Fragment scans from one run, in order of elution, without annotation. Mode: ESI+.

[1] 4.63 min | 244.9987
strong (>30%): 203.093 181.073 175.037 147.046 143.086 133.064 119.049
medium (5-30%): 227.080 207.032 203.031 202.073 187.057 185.059 184.053 176.046 171.073 171.037 153.075 150.056 141.072 139.053 129.065 128.063 127.051 118.074

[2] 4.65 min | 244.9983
strong (>30%): 175.038 147.043
medium (5-30%): 227.070 199.075 199.041 193.955 185.055 184.050 176.040 175.005 171.920 171.078 171.052 166.073 163.032 161.031 146.070 144.052 142.073 142.007 133.133 131.044 128.063 127.055 119.054 115.052 103.059 102.047

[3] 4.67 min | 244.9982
strong (>30%): 175.038 147.044 128.061
medium (5-30%): 227.071 202.081 200.927 189.018 185.064 184.052 176.039 171.082 170.075 169.069 167.052 159.042 156.057 155.044 152.061 148.049 143.079 143.043 139.056 133.062 131.047 130.069 119.049 107.895 103.056

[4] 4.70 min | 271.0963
strong (>30%): 229.107 228.060 213.084 164.906

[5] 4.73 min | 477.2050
strong (>30%): 250.177
medium (5-30%): 354.961 348.054 319.210 305.927 304.936 303.783 301.135 252.182 251.184 246.078 235.129 175.061 163.055

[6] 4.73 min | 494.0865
strong (>30%): 313.955 264.148 258.994 250.174 231.044 130.908
medium (5-30%): 443.200 417.301 276.848 272.911 266.151 252.191 251.269 251.164 250.299 232.927 221.095 194.996 178.076 99.077
weak (<5%): 304.380 269.091

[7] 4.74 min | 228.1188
strong (>30%): 220.096 197.033 163.068 149.134 134.946 128.065 109.102 107.086 105.069 100.954 95.085
medium (5-30%): 201.003 144.944

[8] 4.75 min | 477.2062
strong (>30%): 250.176
medium (5-30%): 475.316 429.097 396.946 352.942 333.861 318.905 296.148 293.101 262.278 253.168 251.172 251.058 250.242 249.110 207.064 188.123 150.095
weak (<5%): 453.135 250.277

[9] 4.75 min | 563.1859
strong (>30%): 534.305 532.843 529.714 514.268 490.135 432.062 421.230 418.412 380.843 372.880 349.124 347.044 338.104 329.851 321.201 282.884 235.040 226.943 219.099 156.811 132.986
medium (5-30%): 496.177

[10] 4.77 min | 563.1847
strong (>30%): 561.199 560.397 546.715 542.289 502.858 481.768 475.234 461.754 434.867 430.979 393.808 386.382 352.860 346.851 340.836 337.164 324.218 318.187 299.890 278.848 274.122 265.005 251.181 250.941 236.103 229.839 226.961 195.112

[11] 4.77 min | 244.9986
strong (>30%): 175.038
medium (5-30%): 227.062 209.054 199.044 191.058 190.044 184.113 180.001 177.041 176.042 172.845 171.078 171.045 165.072 161.023 157.063 155.051 147.044 142.076 131.044 128.059 128.000 122.036 121.071 109.022 101.950 99.037
weak (<5%): 98.974

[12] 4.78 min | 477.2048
strong (>30%): 250.177
medium (5-30%): 394.128 340.112 324.064 311.951 308.383 307.150 295.176 268.180 265.096 252.175 251.174 247.238 235.083 232.964 113.869
weak (<5%): 412.162 411.733 345.030 316.092 255.104 250.966 219.099 184.067

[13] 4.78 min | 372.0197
strong (>30%): 195.064
medium (5-30%): 196.067 195.012 171.063 167.068 152.046 139.078 109.064 109.028
weak (<5%): 329.219 282.108 239.150 235.092 197.069 194.976 185.075 172.861 167.108 153.047 151.043 147.169 134.032 124.052 123.039 121.032 110.076 110.062 107.009

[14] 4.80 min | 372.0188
strong (>30%): 195.065
medium (5-30%): 196.068 167.070 152.045 151.038 139.074 137.022 124.053 122.037
weak (<5%): 347.148 226.945 217.024 194.990 193.946 184.034 179.153 174.101 158.055 156.038 153.053 149.029 141.083 141.017 128.044 123.046 120.031 107.036 105.115

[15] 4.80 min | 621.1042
strong (>30%): 395.122 394.124 250.177
medium (5-30%): 514.768 449.920 432.831 396.127 393.267 392.083 391.284 385.076 345.255 316.924 295.077 292.069 287.077 284.997 255.731 251.175 251.124 220.072 155.054 153.893 152.969 133.984 113.960 110.053 107.967

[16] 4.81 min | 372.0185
strong (>30%): 195.064
medium (5-30%): 196.069 170.057 152.046 151.038 141.013 140.079 139.074 134.037 124.053 122.034 109.065
weak (<5%): 218.952 197.070 191.050 169.891 167.068 165.057 156.043 143.069 137.031 135.041 125.027 109.029 107.053 107.016 106.037 103.053

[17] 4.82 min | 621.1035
strong (>30%): 394.126 250.177
medium (5-30%): 594.155 500.234 487.087 475.139 397.117 396.150 395.128 393.856 390.002 375.147 339.892 322.873 291.254 262.939 253.128 252.176 251.177 231.847 228.183 215.035 201.816 195.061 194.049 138.025 134.997 107.851

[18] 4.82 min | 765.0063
strong (>30%): 394.126
medium (5-30%): 750.757 653.854 650.941 595.918 570.892 549.311 542.322 538.397 538.366 537.406 504.699 495.876 493.026 480.333 447.088 413.148 395.132 394.274 386.430 368.726 360.853 305.900 250.178 245.885 235.059 199.254 143.172

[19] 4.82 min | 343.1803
strong (>30%): 240.231
medium (5-30%): 305.100 284.154 243.239 242.241 241.237 240.167 227.816 227.048 207.124 199.027 183.167 167.129 111.888 95.085
weak (<5%): 313.204 300.883 244.016 242.817 240.880 207.153 196.907 157.050 153.975

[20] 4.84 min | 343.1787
strong (>30%): 240.231
medium (5-30%): 283.832 242.244 241.265 241.229 240.099 208.924 206.955 201.008 183.174 180.137 165.159 164.086 145.102 142.119
weak (<5%): 300.176 211.084

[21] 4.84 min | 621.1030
strong (>30%): 394.125 250.180
medium (5-30%): 516.794 502.609 441.299 432.861 420.952 418.461 416.817 412.146 396.133 395.128 395.002 379.183 367.298 324.950 320.107 313.948 281.864 265.106 236.963 194.121 191.055 167.948 159.170 135.835 134.916 107.045

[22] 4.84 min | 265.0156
strong (>30%): 248.112 216.948 216.031 195.064 152.050
medium (5-30%): 262.088 259.010 256.955 252.005 251.074 250.081 249.075 223.059 173.983 167.085 165.018 155.927 95.046

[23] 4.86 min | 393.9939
strong (>30%): 379.291 355.752 327.098 320.042 303.010 287.968 287.144 273.042 268.878 262.084 239.125 236.139 195.058 183.082 169.860 162.915 149.019 140.099 128.045 109.057
medium (5-30%): 391.213 306.878 306.146 282.121 250.182 203.028 199.063 187.111

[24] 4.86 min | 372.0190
strong (>30%): 195.064
medium (5-30%): 196.067 167.070 156.040 152.046 139.074
weak (<5%): 197.072 184.040 137.022 128.046 124.052 123.040 122.036 121.030 113.059 109.067 96.054

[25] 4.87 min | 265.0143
strong (>30%): 195.063
medium (5-30%): 261.064 260.081 250.081 236.063 234.055 226.133 222.990 213.081 207.886 196.064 193.027 190.049 172.038 167.070 162.061 152.040 151.038 144.183 139.077 139.006 137.924 133.066 124.050 118.072 118.031 116.052 109.026

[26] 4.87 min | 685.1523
strong (>30%): 638.292 596.363 567.904 448.127 440.885 404.888 394.124 387.036 385.151 356.992 330.270 329.269 328.262 328.204 297.272 290.947 284.157 228.212 216.927 195.065
medium (5-30%): 635.720 580.993 395.140 340.112 328.898 217.919 209.131 173.010

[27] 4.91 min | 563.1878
strong (>30%): 561.353 374.873 283.074 158.961
medium (5-30%): 561.495 560.825 552.672 483.669 405.376 385.021 383.796 332.088 303.977 293.117 254.141 236.093 189.024 170.059 107.052
weak (<5%): 558.852

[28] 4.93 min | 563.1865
strong (>30%): 561.358 514.191 484.274 447.016 427.153 417.821 414.990 394.115 392.060 366.813 350.046 340.964 338.104 336.108 263.055 250.169 213.107 209.090 186.891 175.034 166.055 137.098 133.098
medium (5-30%): 400.810 338.942

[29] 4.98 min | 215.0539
strong (>30%): 200.140 197.105 197.085 184.088 178.171 171.969 155.056 153.952 149.007 138.961 128.025 127.076 106.054 105.052
medium (5-30%): 198.134 128.079

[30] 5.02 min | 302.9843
strong (>30%): 153.017
medium (5-30%): 177.053 171.027 154.022 151.077 149.061 145.027 125.024 117.032
weak (<5%): 285.077 201.059 197.010 186.029 162.032 158.816 156.054 154.937 152.961 152.848 151.043 148.048 147.029 145.114 144.992 133.914 118.087 118.038 108.058

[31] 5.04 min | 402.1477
strong (>30%): 384.252 359.029 343.268 325.075 314.858 300.017 291.073 286.194 280.075 279.017 246.984 245.017 239.122 233.985 231.132 230.137 213.147 201.152 177.084 175.079 174.078 156.044 153.013 146.036 137.060 132.065 102.054 98.976

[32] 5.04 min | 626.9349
strong (>30%): 325.066
medium (5-30%): 623.713 560.095 538.116 447.049 393.215 375.355 359.045 356.029 345.026 341.043 337.105 334.272 332.066 331.065 326.071 295.070 292.052 260.238 229.993 174.996 174.067 173.057 171.037 155.885 130.841 107.888 106.122

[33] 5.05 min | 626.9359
strong (>30%): 325.067
medium (5-30%): 527.083 443.974 387.063 377.053 340.072 331.085 326.072 303.081 299.070 296.151 293.032 289.053 278.273 274.175 272.999 265.245 264.196 224.914 216.122 193.016 191.066 180.020 177.052 174.001 173.054 153.021 120.074

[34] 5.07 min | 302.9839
strong (>30%): 153.018
medium (5-30%): 171.027 154.021 145.029 134.036 117.035
weak (<5%): 261.074 225.045 217.012 177.053 172.030 155.022 154.915 152.055 151.071 150.067 149.059 142.902 133.022 125.021 119.048 117.015 113.017 111.007 108.870 106.042 104.075 103.032

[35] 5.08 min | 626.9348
strong (>30%): 550.177 412.856 325.067 312.211 263.976 173.099 107.961
medium (5-30%): 625.359 625.311 623.405 623.042 581.070 565.117 518.763 498.969 453.176 449.000 415.428 411.196 383.001 369.038 336.083 314.942 309.110 276.850 257.085 177.060 133.029

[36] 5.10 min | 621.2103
strong (>30%): 619.412 619.373 619.337 599.747 567.169 563.384 561.133 538.052 501.765 498.881 470.110 457.270 452.779 428.161 427.218 427.140 366.908 345.970 340.935 332.956 301.114 298.953 293.854 280.902 269.071 241.952 221.042 156.131

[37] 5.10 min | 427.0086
strong (>30%): 425.189 392.797 378.326 378.140 368.202 366.996 346.722 342.237 286.888 249.952 247.958 242.024 233.012 189.959 160.980 125.063
medium (5-30%): 341.262 302.335 223.895 97.051

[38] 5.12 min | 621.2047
strong (>30%): 619.403 595.825 424.824 423.037 404.864 383.984 352.811 339.030 337.131 336.211 317.147 274.033 273.105 241.080 226.945
medium (5-30%): 519.117 516.246 503.023 439.303 427.157 385.151 373.065 345.881 317.016 252.299 243.885 242.997 181.851

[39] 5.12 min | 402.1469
strong (>30%): 317.122 286.200 230.145 225.075 223.919 194.895 174.075 173.144 172.136 102.057
medium (5-30%): 368.290 355.208 289.930 289.087 288.216 288.191 287.202 283.115 266.933 235.965 230.026 229.990 195.123 181.082 173.886 172.072
weak (<5%): 388.741

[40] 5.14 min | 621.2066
strong (>30%): 619.411 619.395 591.159 573.161 572.966 570.201 541.964 515.780 492.026 483.228 452.109 448.144 427.839 422.832 421.842 419.242 393.156 345.928 338.821 337.101 331.149 292.246 264.196 253.102 242.014 239.088 220.938 158.019

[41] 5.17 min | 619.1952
strong (>30%): 617.391 613.792 609.652 602.097 558.673 531.387 511.927 465.838 453.846 451.276 437.174 427.288 420.886 409.696 398.919 383.843 383.126 369.360 364.757 357.145 311.926 214.912 171.104
medium (5-30%): 581.117 575.136 250.292

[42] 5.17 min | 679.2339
strong (>30%): 677.447 657.292 633.734 624.125 615.849 584.991 565.127 564.309 526.165 515.797 471.509 443.802 440.078 437.181 432.082 414.897 408.822 385.139 382.834 339.099 330.976 313.193 306.146 297.162 268.072 263.947 243.062 133.981

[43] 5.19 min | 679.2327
strong (>30%): 677.711 677.453 649.981 611.994 569.579 527.111 518.233 506.775 505.933 486.796 475.077 474.760 470.330 456.058 448.861 433.399 416.147 365.880 323.126 277.185 271.135 241.074 222.901 207.172 139.034 136.967 102.075 102.037

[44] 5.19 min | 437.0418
strong (>30%): 434.996 419.181 383.040 375.012 373.841 352.086 345.943 322.164 310.199 306.969 290.958 283.034 266.157 265.962 265.080 236.164 230.960 158.921
medium (5-30%): 343.202

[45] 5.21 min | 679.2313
strong (>30%): 658.033 602.455 565.161 563.360 558.260 541.969 512.157 509.319 488.810 482.537 477.005 476.241 454.836 398.693 388.005 343.973 311.259 292.797 283.004 245.052 239.963 226.906 211.173 200.864 189.093 179.977 143.114 132.981

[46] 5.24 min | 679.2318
strong (>30%): 669.203 660.352 617.618 609.027 607.388 603.383 599.200 599.010 597.807 587.029 574.992 573.147 565.127 525.863 503.312 485.970 484.234 475.571 464.383 462.382 450.181 428.823 424.314 391.783 389.258 374.241 157.015 141.060

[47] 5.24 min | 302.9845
strong (>30%): 212.236 154.027 153.020
medium (5-30%): 268.304 233.078 229.046 217.919 212.860 183.079 177.052 175.912 171.029 161.101 144.905 121.112

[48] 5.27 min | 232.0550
strong (>30%): 203.091 188.070 160.074
medium (5-30%): 229.275 211.159 204.104 204.081 189.134 189.074 188.817 188.095 185.010 177.820 177.131 177.055 175.116 175.095 173.985 172.942 161.084 159.798 150.996 148.068 147.986 145.078 122.032 121.066 109.103

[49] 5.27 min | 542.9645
strong (>30%): 518.178 507.501 482.191 466.259 463.958 445.229 433.203 414.998 401.219 380.232 376.906 369.049 357.021 355.034 337.061 331.251 327.004 322.039 308.034 291.052 226.963 181.095 164.060 153.018
medium (5-30%): 402.181 350.064 342.063 157.087

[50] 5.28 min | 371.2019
strong (>30%): 268.262
medium (5-30%): 336.159 333.061 271.076 269.923 269.267 269.224 255.028 254.831 252.751 227.080 211.205 179.084 178.068 177.050 162.920 161.056 154.091 146.034 145.037 117.034

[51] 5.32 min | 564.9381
strong (>30%): 563.380 541.056 502.246 448.755 437.991 437.189 436.953 434.186 432.227 431.883 342.885 306.059 303.127 231.011 202.181 191.030 176.006 148.114
medium (5-30%): 557.418 543.183 521.159 452.249 438.202 436.986 341.243 325.072 171.018

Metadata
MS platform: maXis
Sample: method: Bruker maXis qTOF, C18, positive ESI, data-dependent MS/MS; material: 8,8-Dimethyl-10H-pyrano[2,3-f]chromen-2,9-dione; extract: methanol; run type: standard
Study: Pretwick Phytochemical Library (NIH)
